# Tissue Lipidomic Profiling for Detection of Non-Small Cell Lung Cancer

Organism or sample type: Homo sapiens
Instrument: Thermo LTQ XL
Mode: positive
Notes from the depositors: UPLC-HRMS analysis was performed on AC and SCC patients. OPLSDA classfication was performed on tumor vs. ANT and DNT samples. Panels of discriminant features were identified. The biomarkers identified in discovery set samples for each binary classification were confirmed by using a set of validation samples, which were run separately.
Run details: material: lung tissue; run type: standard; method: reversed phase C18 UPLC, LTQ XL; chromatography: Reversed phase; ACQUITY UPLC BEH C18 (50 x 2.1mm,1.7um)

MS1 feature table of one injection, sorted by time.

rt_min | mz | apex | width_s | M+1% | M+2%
12.11 | 336.3243 | 1.0e3 | 19 | - | -
12.11 | 252.1423 | 1.0e3 | 22 | - | -
12.15 | 797.1234 | 3.5e3 | 125 | - | -
12.15 | 429.7850 | 2.8e3 | 14 | - | -
12.15 | 384.3582 | 2.6e3 | 51 | - | -
12.15 | 177.0340 | 2.5e3 | 94 | - | -
12.15 | 236.1111 | 1.9e3 | 48 | - | -
12.15 | 79.0213 | 1.7e3 | 19 | - | -
12.15 | 68.7641 | 1.4e3 | 70 | - | -
12.15 | 131.1167 | 1.3e3 | 24 | - | -
12.15 | 286.2359 | 1.1e3 | 27 | - | -
12.19 | 180.0793 | 2.4e3 | 46 | - | -
12.19 | 196.1245 | 1.8e3 | 75 | - | -
12.19 | 143.1164 | 1.6e3 | 58 | - | -
12.19 | 221.0582 | 1.4e3 | 19 | - | -
12.19 | 203.2215 | 1.3e3 | 29 | - | -
12.19 | 199.2319 | 9.5e2 | 29 | - | -
12.19 | 155.1169 | 9.5e2 | 17 | - | -
12.23 | 358.3686 | 2.8e3 | 65 | - | -
12.23 | 157.1322 | 2.1e3 | 116 | - | -
12.23 | 104.1058 | 1.7e3 | 53 | - | -
12.23 | 350.2666 | 1.5e3 | 14 | - | -
12.23 | 53.9769 | 1.3e3 | 27 | - | -
12.23 | 288.9196 | 1.3e3 | 22 | - | -
12.27 | 197.3635 | 7.1e3 | 17 | - | -
12.27 | 80.9468 | 4.7e3 | 87 | - | -
12.27 | 65.0182 | 2.4e3 | 27 | - | -
12.27 | 330.3378 | 2.3e3 | 63 | - | -
12.27 | 429.3904 | 2.2e3 | 24 | - | -
12.27 | 338.3295 | 2.0e3 | 75 | - | -
12.27 | 234.1322 | 1.7e3 | 22 | - | -
12.27 | 179.0901 | 1.5e3 | 72 | - | -
12.27 | 457.3958 | 1.4e3 | 34 | - | -
12.31 | 338.3426 | 4.8e3 | 24 | - | -
12.31 | 53.9717 | 1.8e3 | 48 | - | -
12.31 | 370.2945 | 1.6e3 | 31 | - | -
12.31 | 197.2844 | 1.4e3 | 19 | - | -
12.35 | 96.0465 | 5.8e3 | 24 | - | -
12.35 | 256.1763 | 3.6e3 | 27 | - | -
12.35 | 163.1228 | 2.3e3 | 14 | - | -
